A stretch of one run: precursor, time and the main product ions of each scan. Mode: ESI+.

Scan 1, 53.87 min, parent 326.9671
[98.9844,2|311.9413,1|326.9655,100]

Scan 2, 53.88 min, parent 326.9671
[174.9227,13|250.9477,100|251.7366,4|309.2527,8]

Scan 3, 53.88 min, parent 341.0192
[324.9868,36|341.0181,100]

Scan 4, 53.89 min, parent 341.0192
[137.0191,8|184.1174,6|215.1846,4|265.9117,4|267.1412,7|271.2658,5|281.1893,19|284.3069,5|285.2638,8|295.2181,6|296.1910,6|299.1760,8|305.2046,6|313.3035,6|322.2795,14|323.2496,44|324.9345,100|326.0501,56]

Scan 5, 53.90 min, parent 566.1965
[177.1192,11|184.1214,14|201.2540,4|237.0855,6|251.1045,26|281.1919,6|282.1175,8|284.3171,5|298.9262,4|311.1038,100|364.2881,5|372.1297,9|392.4616,5|445.4799,7|468.2058,4|478.2007,5|488.0646,5|503.1765,29|505.2541,8|506.3995,8|507.6817,7|519.2314,6|521.2347,68|547.5667,19|548.4426,30|549.1010,9|555.4769,8]

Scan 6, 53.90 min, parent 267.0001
[95.0859,97|169.0855,84|249.9890,74|256.9599,100|258.9220,92]

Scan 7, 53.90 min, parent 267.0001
[123.1162,4|124.9132,6|137.1767,7|143.0887,5|148.0892,5|155.1780,23|167.0154,5|169.1600,9|193.0882,7|195.1631,4|196.2468,4|197.1402,10|202.9781,7|209.1636,13|211.1439,34|225.1656,9|231.2249,28|231.8295,4|239.1952,15|248.2888,6|249.1259,100]

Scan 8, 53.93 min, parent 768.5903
[184.0296,100|184.9909,17|527.4092,4|585.5383,7|627.6162,20|709.5394,43]

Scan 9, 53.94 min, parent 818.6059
[184.0062,100|633.6688,4|635.5426,4|677.6257,11|759.5919,23]

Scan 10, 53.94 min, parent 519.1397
[147.0659,6|149.0448,82|167.0552,16|221.0839,13|223.0636,5|225.0429,14|239.0953,5|281.0511,80|283.0302,7|299.0618,100|326.9657,16|341.0173,4|344.9763,40|359.0289,8]

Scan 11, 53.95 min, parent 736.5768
[184.0733,100|185.0769,25|186.0776,11]

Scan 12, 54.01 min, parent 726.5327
[361.2834,15|362.2819,32|363.2957,22|364.2811,68|365.2679,100|366.2495,52|708.5618,41]

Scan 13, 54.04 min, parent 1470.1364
[734.6793,59|735.6501,100|736.6270,54|748.6296,8|749.6412,13|750.6566,9|918.7211,6|919.7297,5|1411.1617,5]

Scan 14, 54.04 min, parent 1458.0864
[667.5715,32|691.5732,42|692.6150,100|693.4765,48|707.7225,12|717.8412,20|722.6322,9|723.5955,9|736.5939,14|746.6826,12|751.5511,10|757.6700,17|767.5961,25|781.7172,42|821.8126,5|858.6289,37|908.5938,14|927.1184,20|950.8586,6|1202.3073,4]

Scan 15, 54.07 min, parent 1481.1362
[716.6566,7|734.6324,55|735.6256,100|736.6099,49|746.6407,59|747.6516,96|748.6117,64|749.6613,14|750.5967,9|760.6967,5|761.6902,16|762.7200,7|766.7094,5|918.7482,6|919.9270,5|931.7159,7|1423.1793,13]

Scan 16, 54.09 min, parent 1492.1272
[734.6057,85|748.6499,13|756.6130,10|757.6339,18|758.6156,100|772.6393,14|917.6766,5|941.7457,5|1433.2190,6]

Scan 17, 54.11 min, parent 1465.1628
[731.6759,57|734.6439,71|748.6359,9|917.6660,100]

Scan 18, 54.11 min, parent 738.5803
[184.0733,100|185.0770,44|186.0777,48|187.0811,11]

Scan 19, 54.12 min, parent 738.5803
[183.9973,100|185.0182,54|186.0051,58|187.0389,14|679.6011,36]

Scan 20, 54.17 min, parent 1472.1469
[124.9998,9|184.0732,100|185.0768,22|186.0776,12]

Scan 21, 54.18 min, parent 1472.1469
[734.6669,28|735.6589,72|736.6416,100|737.6350,72|738.6276,28|748.8171,5|749.6715,10|750.6759,15|751.6861,12|752.7185,4|919.6862,4|920.7173,7|1413.2378,8]

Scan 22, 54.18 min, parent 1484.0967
[691.0491,4|718.6782,20|732.7341,5|734.6766,53|735.7422,30|736.6396,32|737.7528,17|738.7594,9|747.7081,26|748.6575,61|749.7085,92|750.6744,100|764.4739,22|766.7612,12|933.7926,10|1425.2848,12]

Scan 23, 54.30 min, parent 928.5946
[277.1414,11|344.2997,15|448.4388,9|478.3635,9|512.7546,15|542.4536,13|543.5754,12|568.5958,13|575.6384,15|586.7393,28|608.6052,9|625.6627,13|641.4353,14|643.5786,12|669.1078,11|687.6454,9|752.6870,10|760.5868,18|764.9884,15|766.8052,14|778.7797,9|826.8717,16|857.7837,14|869.3503,100|870.0792,11|884.8173,10|910.7538,60|911.5620,38]

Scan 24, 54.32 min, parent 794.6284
[184.0016,100|184.9855,13|611.5460,7|652.5858,6|653.5696,51|735.5574,24|776.6514,8]

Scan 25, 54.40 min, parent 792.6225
[184.0358,52|607.6439,5|651.5950,100|733.6873,5|734.6445,79]

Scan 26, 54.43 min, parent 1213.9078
[480.4048,82|494.4198,10|734.6406,100|735.3983,6|748.6553,17|1155.0438,4]

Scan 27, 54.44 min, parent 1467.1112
[732.5394,92|733.5769,86|734.5867,100|735.6863,95|736.5659,5|746.6527,9|747.6201,21|748.6459,19|749.6591,16|915.6544,7|917.0107,5|917.7603,11|918.7891,26|919.7454,10|1408.1821,13]

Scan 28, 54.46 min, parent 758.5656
[183.9991,44|574.5492,12|575.5625,9|697.6327,10|698.5396,100|699.4845,73|700.1332,4]

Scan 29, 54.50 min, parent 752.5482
[184.0267,25|185.0956,8|361.3263,10|362.2321,20|363.3116,16|364.1984,68|365.2578,77|366.2170,53|387.2988,14|388.3578,44|389.3018,35|390.2364,61|391.2520,100|392.3249,55|569.5358,7|583.6508,8|611.5609,26|624.1937,6|692.7214,12|693.5459,23|722.7844,4|734.5881,92]

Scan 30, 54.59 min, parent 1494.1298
[734.6428,86|735.6183,25|736.6028,12|748.6304,15|749.6838,5|758.6728,18|759.6412,28|760.6667,100|773.6085,5|774.6725,15|917.7191,6|943.7716,4|1435.2107,8]

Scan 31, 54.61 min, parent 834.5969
[183.9903,100|249.9317,5|267.9551,10|321.9847,4|355.0816,5|371.1811,4|445.1680,6|506.2842,10|560.3757,16|578.3691,7|649.6453,7|650.6378,6|773.5839,9|774.5635,45|775.6277,21|816.5560,18]

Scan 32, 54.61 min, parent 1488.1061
[573.5199,5|694.4828,9|695.5085,10|748.7374,5|753.7172,18|754.6388,23|755.2595,6|756.6688,30|768.5812,4|859.7900,5|1120.7993,100|1121.4589,48]

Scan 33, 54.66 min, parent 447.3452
[99.0759,14|141.0721,70|148.9603,5|289.0780,100|307.1348,32|431.0606,5]

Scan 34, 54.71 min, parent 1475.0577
[551.7228,4|705.6653,4|707.6351,5|734.5737,11|735.7281,12|736.7329,55|737.6062,84|738.6786,64|739.6750,100|740.6952,62|741.6654,17|750.6282,7|751.9068,18|752.7032,30|753.6945,5|754.7888,17|756.5769,7|757.4994,8|836.5515,5|875.4874,7|919.9514,4|923.2260,6|924.0792,7|1190.4208,9|1415.2625,8|1417.0596,8|1439.3894,4|1457.2139,4]

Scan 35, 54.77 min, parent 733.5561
[184.0678,100|185.0695,14|609.6425,4|674.6816,9]

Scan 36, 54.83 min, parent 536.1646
[147.0656,6|149.0449,60|167.0554,12|184.0732,6|221.0843,12|223.0635,9|225.0429,5|239.0948,5|281.0513,79|299.0619,100|326.9658,8|341.0179,11|344.9763,26|359.0287,13|415.0368,39]

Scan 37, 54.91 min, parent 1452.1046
[717.7295,5|718.5848,82|719.6780,100|732.7628,7|733.6812,14|734.6576,63|735.6123,56|748.6772,11|749.7013,13|917.8058,11|918.7739,9|1394.1519,12]

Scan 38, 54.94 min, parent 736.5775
[184.0732,100|185.0768,25|186.0775,11]

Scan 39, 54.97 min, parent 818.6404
[184.0325,48|562.4050,7|633.6198,22|677.5948,65|758.5890,39|759.6007,40|760.6284,100|800.6564,14]

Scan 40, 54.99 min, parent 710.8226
[184.1387,55|185.0672,6|236.2621,7|264.2496,46|293.2209,5|311.2092,5|339.2583,6|350.2733,22|409.1515,6|428.2227,6|431.5307,10|530.5901,100|531.7205,12|532.6982,8|547.4948,6|548.6116,34|584.6262,8|586.6675,19|587.6359,22|629.6898,6|650.8065,6|651.8319,12|652.5007,21|665.6100,11|688.9229,9|692.5736,30|693.6373,30|702.2668,6]

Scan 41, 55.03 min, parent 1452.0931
[692.7271,11|716.7262,4|718.7190,100|732.7489,6|734.6584,60|735.7424,10|748.8160,8|760.7761,10|917.7202,6|1393.2102,8]

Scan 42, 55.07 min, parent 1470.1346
[734.5579,64|735.6183,100|736.6146,51|737.6122,5|748.6660,8|749.6978,19|750.7180,10|918.7202,4|1410.9458,6]

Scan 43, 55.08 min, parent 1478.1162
[718.7529,11|734.6216,54|744.6517,100|748.6614,10|758.6709,9|760.7151,8|917.7355,8|1419.1628,7]

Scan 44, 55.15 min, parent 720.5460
[184.0272,30|551.5710,52|577.6547,10|578.5997,14|579.5958,100]

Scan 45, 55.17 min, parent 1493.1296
[732.6594,95|733.6310,77|734.6633,59|735.6471,57|746.6659,12|747.7002,13|748.7373,7|749.7173,9|756.6914,7|757.8163,22|758.6688,72|759.6577,75|760.6583,94|761.6501,100|762.6953,5|772.7578,6|773.6965,8|774.7325,14|775.7880,11|916.8121,7|917.7024,8|918.7823,15|919.7814,7|942.7603,7|943.7721,5|944.7659,9|945.8284,6|1434.2860,22]

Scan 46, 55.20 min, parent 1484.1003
[478.3592,6|496.4967,5|566.9973,13|650.5369,10|690.6889,5|724.6633,12|734.0112,8|734.8298,53|735.6863,30|748.7476,34|749.6033,51|750.7073,100|751.9093,14|760.7073,8|762.8713,12|818.0016,5|819.5442,5|835.7244,4|1231.1642,8|1365.9086,10|1425.1879,42]

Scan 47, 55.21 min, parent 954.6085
[264.2944,13|370.1989,21|371.1095,29|507.2538,13|549.1254,8|566.3356,10|569.2257,12|574.2148,11|583.2450,11|594.6759,9|607.4239,9|612.0339,13|612.7596,33|630.7152,12|679.6589,16|708.5736,13|744.6454,9|771.8817,13|813.4849,18|814.1332,14|830.7977,11|868.4258,10|880.6096,10|894.6477,21|895.8533,23|918.8461,14|935.9512,10|936.8173,100]

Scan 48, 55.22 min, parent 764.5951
[124.9997,8|184.0732,100|185.0768,40|186.0775,39|187.0810,9]

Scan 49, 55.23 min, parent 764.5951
[184.0209,100|185.0106,47|186.0140,42|186.9765,9|623.5632,5|704.6389,5|705.5199,13|746.7183,5]

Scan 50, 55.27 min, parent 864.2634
[266.9746,6|280.9929,15|341.1398,9|355.0497,94|371.0900,21|429.1143,21|445.0989,27|503.0821,31|519.2562,11|577.2611,21|593.2633,4|782.6375,15|815.1488,100|829.3411,28]

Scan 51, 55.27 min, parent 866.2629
[281.1025,8|355.0269,43|356.0360,25|357.0419,29|371.1720,8|372.2236,7|429.1407,10|430.2071,5|431.0661,7|445.0792,11|446.2050,5|447.0582,7|503.2058,12|504.0972,7|505.1443,20|521.1090,6|578.1236,5|579.1214,12|815.8688,7|817.1652,100|831.3342,29]

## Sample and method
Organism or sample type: Mus musculus
Acquired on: LTQ Orbitrap Velos Pro
Time: 4 days
Material: lung
Method: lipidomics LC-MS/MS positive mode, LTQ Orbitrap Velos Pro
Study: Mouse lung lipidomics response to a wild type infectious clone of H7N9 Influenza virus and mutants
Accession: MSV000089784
